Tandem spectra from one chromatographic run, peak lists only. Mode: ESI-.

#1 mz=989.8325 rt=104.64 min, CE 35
n,质荷比,相对强度
1,624.7469,17
2,737.4612,75
3,833.9663,22
4,928.0145,47
5,931.8585,44
6,971.0471,56
7,971.8325,100
8,974.0156,17

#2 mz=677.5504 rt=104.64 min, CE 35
n,质荷比,相对强度
1,343.0609,3
2,415.2554,2
3,561.4322,3
4,575.5561,2
5,579.1017,2
6,587.8754,2
7,589.8553,3
8,593.0287,44
9,613.0121,100
10,615.6859,17
11,617.8032,5
12,619.6894,3
13,631.7318,10
14,632.7541,18
15,633.7686,15
16,641.6843,10
17,659.5165,57
18,661.2265,2

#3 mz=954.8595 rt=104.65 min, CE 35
n,质荷比,相对强度
1,699.6276,22
2,700.6993,57
3,938.8297,100

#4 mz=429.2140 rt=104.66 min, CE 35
n,质荷比,相对强度
1,143.8958,11
2,144.9452,2
3,158.8513,14
4,160.0750,4
5,160.9578,13
6,161.9241,5
7,175.8898,11
8,177.0233,5
9,393.2188,20
10,395.6613,2
11,396.3798,8
12,399.2851,3
13,409.0196,2
14,411.2473,100
15,413.7196,3
16,414.3459,28

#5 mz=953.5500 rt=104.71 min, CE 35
n,质荷比,相对强度
1,699.5839,71
2,937.3813,5
3,937.9892,100

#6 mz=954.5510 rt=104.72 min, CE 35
n,质荷比,相对强度
1,699.5975,95
2,700.7263,8
3,937.8481,100
4,938.9517,14

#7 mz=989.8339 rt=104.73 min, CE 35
n,质荷比,相对强度
1,300.2358,38
2,353.0093,17
3,730.9786,14
4,734.4767,28
5,775.5955,29
6,777.9335,100
7,813.7849,15
8,837.9629,36
9,876.7881,32
10,880.5603,26
11,887.9174,31
12,927.7084,46
13,960.0383,25
14,970.7587,34
15,975.6368,47

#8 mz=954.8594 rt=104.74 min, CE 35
n,质荷比,相对强度
1,699.6559,22
2,700.6259,59
3,938.9116,100

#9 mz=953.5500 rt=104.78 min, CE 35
n,质荷比,相对强度
1,699.6810,63
2,700.5755,2
3,934.6243,5
4,936.6760,8
5,937.3024,3
6,937.9114,100

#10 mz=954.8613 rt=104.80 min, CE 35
n,质荷比,相对强度
1,699.6048,24
2,700.6491,70
3,938.1572,7
4,938.9232,100

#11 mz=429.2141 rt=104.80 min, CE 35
n,质荷比,相对强度
1,142.9277,3
2,143.9236,17
3,158.9210,18
4,159.9568,4
5,161.0347,11
6,161.9185,5
7,175.9245,9
8,176.9753,6
9,369.3680,2
10,393.2766,17
11,396.3047,11
12,399.1401,4
13,409.1932,4
14,411.2668,100
15,414.2213,27

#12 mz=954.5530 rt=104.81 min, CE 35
n,质荷比,相对强度
1,699.6010,96
2,700.5883,5
3,937.1103,4
4,937.7995,100
5,938.8436,8

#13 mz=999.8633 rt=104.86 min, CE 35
n,质荷比,相对强度
1,621.6178,11
2,639.7937,17
3,670.4827,17
4,773.6842,32
5,812.1121,29
6,817.0077,28
7,873.6611,22
8,879.5723,15
9,899.5670,40
10,913.4304,25
11,940.9644,16
12,941.9117,18
13,953.7457,37
14,957.8428,47
15,971.3009,19
16,973.6938,53
17,983.5687,67
18,984.5630,100

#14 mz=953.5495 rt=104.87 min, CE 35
n,质荷比,相对强度
1,699.6540,66
2,937.7876,100

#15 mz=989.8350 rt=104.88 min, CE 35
n,质荷比,相对强度
1,496.3886,24
2,570.1621,26
3,662.7327,18
4,704.6856,25
5,708.3486,20
6,733.7812,24
7,735.6281,25
8,749.2264,18
9,774.9233,29
10,846.1189,16
11,916.1471,32
12,932.3514,24
13,972.7280,100
14,973.5264,18

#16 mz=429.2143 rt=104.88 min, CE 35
n,质荷比,相对强度
1,142.9022,4
2,143.9603,11
3,158.9447,17
4,159.9514,4
5,160.9823,9
6,161.9587,6
7,175.9033,12
8,176.9681,6
9,369.3675,3
10,385.3630,2
11,393.2713,22
12,396.3369,14
13,399.3706,2
14,409.4356,6
15,411.2647,100
16,414.2548,33

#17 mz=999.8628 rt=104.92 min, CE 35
n,质荷比,相对强度
1,552.6040,9
2,639.3955,16
3,669.1121,9
4,703.3329,15
5,867.5927,17
6,896.1012,10
7,925.7430,8
8,954.0371,11
9,956.0448,26
10,981.6316,100
11,982.6384,22

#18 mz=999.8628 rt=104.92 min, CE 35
n,质荷比,相对强度
1,464.0637,30
2,480.5752,72
3,747.4963,18
4,749.3952,21
5,766.2524,13
6,789.7400,27
7,798.2012,42
8,887.3214,21
9,915.1040,22
10,938.8165,13
11,942.2303,16
12,953.0021,17
13,957.0366,52
14,982.4197,100
15,983.2751,60

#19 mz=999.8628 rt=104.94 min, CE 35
n,质荷比,相对强度
1,482.1774,70
2,497.4153,42
3,613.2170,51
4,694.0613,17
5,696.9644,27
6,709.0952,47
7,771.6757,23
8,787.6027,49
9,817.5559,38
10,845.5911,20
11,872.0745,42
12,898.0237,20
13,904.0149,21
14,926.2806,18
15,957.9506,100
16,965.9347,67
17,983.6072,94
18,984.6250,21

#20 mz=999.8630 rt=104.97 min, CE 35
n,质荷比,相对强度
1,368.0847,13
2,477.4426,25
3,553.2670,21
4,679.6473,52
5,729.3678,78
6,744.3505,21
7,746.5078,50
8,789.3607,25
9,822.3651,61
10,875.6942,20
11,912.0956,40
12,914.9739,45
13,932.8882,26
14,956.1628,31
15,967.6914,38
16,981.5538,100

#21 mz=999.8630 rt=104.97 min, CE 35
n,质荷比,相对强度
1,498.3344,12
2,659.0305,43
3,699.0605,24
4,717.4493,8
5,731.0847,21
6,751.2245,9
7,784.7375,10
8,956.7473,12
9,981.4900,22
10,982.7429,100

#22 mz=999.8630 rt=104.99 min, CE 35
n,质荷比,相对强度
1,675.9531,14
2,715.3273,13
3,731.2817,17
4,739.7575,44
5,757.5550,21
6,799.8408,14
7,809.4261,9
8,829.9525,14
9,915.6975,56
10,941.8518,15
11,949.7415,12
12,955.6779,8
13,957.9810,8
14,983.8138,100
15,986.3362,14

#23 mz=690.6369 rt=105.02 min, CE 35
n,质荷比,相对强度
1,645.5364,100

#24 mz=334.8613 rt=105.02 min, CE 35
n,质荷比,相对强度
1,318.2720,100

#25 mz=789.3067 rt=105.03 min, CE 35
n,质荷比,相对强度
1,534.3268,100
2,774.8934,41

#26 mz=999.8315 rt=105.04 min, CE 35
n,质荷比,相对强度
1,854.3068,100
2,858.4629,48
3,924.9939,43
4,981.5190,52

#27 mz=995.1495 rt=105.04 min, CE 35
n,质荷比,相对强度
1,646.1879,65
2,671.4508,100
3,904.2739,28
4,931.0016,92
5,974.5291,31

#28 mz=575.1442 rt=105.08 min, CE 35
n,质荷比,相对强度
1,457.2795,3
2,475.1661,2
3,486.8377,4
4,501.0912,21
5,519.1634,6
6,528.8132,2
7,530.5257,26
8,531.1592,100

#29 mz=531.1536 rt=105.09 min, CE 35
n,质荷比,相对强度
1,457.1906,44
2,458.9106,4
3,470.9877,3
4,475.2618,14
5,484.9037,8
6,486.2169,8
7,486.9926,24
8,494.1545,3
9,501.1722,100
10,502.5035,3
11,507.4108,3
12,508.2344,3
13,519.1252,30

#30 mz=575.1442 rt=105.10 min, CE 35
n,质荷比,相对强度
1,457.2850,3
2,486.9560,3
3,501.1046,16
4,502.2595,12
5,519.1354,4
6,520.2272,3
7,529.8192,5
8,531.0515,100
9,532.1159,53
10,552.7374,3
11,554.7867,2
12,566.5998,2

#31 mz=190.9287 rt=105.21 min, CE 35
n,质荷比,相对强度
1,146.8522,100

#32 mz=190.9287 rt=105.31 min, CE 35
n,质荷比,相对强度
1,146.8807,100

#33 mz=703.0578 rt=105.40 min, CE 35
n,质荷比,相对强度
1,616.6122,29
2,617.2182,100
3,634.1421,7
4,635.0155,19
5,656.8848,3
6,658.1005,3
7,659.0071,23
8,680.5322,3
9,684.6464,8

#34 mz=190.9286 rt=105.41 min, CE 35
n,质荷比,相对强度
1,146.8265,100

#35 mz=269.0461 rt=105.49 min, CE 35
n,质荷比,相对强度
1,123.0201,5
2,148.8778,17
3,158.9815,6
4,161.0680,12
5,181.0612,15
6,182.9135,13
7,196.0654,9
8,197.1409,25
9,199.1497,7
10,200.9945,22
11,224.9063,100
12,226.1726,12
13,227.1118,17
14,238.9721,10
15,240.9444,24
16,242.0280,14
17,246.1824,5
18,250.8596,29

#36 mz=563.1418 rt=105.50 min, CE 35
n,质荷比,相对强度
1,269.0582,100
2,310.9828,2
3,431.3412,25
4,443.1536,4
5,488.8343,4
6,500.7485,2
7,512.0604,2
8,518.8793,6
9,519.7514,5
10,526.0300,2
11,534.8850,2
12,541.6486,4
13,544.8616,4

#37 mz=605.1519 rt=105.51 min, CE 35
n,质荷比,相对强度
1,269.0761,100
2,270.0809,76
3,271.1378,100
4,473.1184,10
5,474.2248,16
6,475.2103,35
7,532.5563,15
8,546.6086,13
9,547.3118,38
10,560.9995,19
11,561.8655,10
12,562.9920,35
13,564.0583,38
14,565.1758,87
15,584.9023,11
16,588.8962,22
17,591.6685,10
18,593.0877,10

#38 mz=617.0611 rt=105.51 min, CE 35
n,质荷比,相对强度
1,269.0482,100
2,347.1648,12
3,383.0455,12
4,395.0526,10
5,425.1700,10
6,455.1478,8
7,485.0616,71
8,497.2086,11
9,545.7884,14
10,570.7807,15
11,572.3304,29
12,584.9691,9
13,586.9730,20
14,589.7561,10
15,595.0402,11
16,598.8152,20
17,599.7170,9
18,603.4384,9

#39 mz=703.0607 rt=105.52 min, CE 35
n,质荷比,相对强度
1,617.0850,45
2,618.0958,100
3,631.1174,9
4,632.6167,11
5,635.0010,10
6,646.7785,6
7,649.7167,7
8,657.9342,11
9,658.6664,7
10,659.9224,36
11,673.5788,6
12,676.5820,28
13,678.4033,9
14,681.1165,13
15,681.9593,7
16,685.7292,11
17,688.9286,6
18,694.8903,6

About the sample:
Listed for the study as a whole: Petroselinum crispum, blank sample
Mass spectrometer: LTQ-FT (Thermo Fisher Scientific)
This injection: cultivar: Paramount; organism: Petroselinum crispum; treatment: greenhouse grown, 15N labeled; tissue: shoot
Dataset: LC-MS analysis of parsley
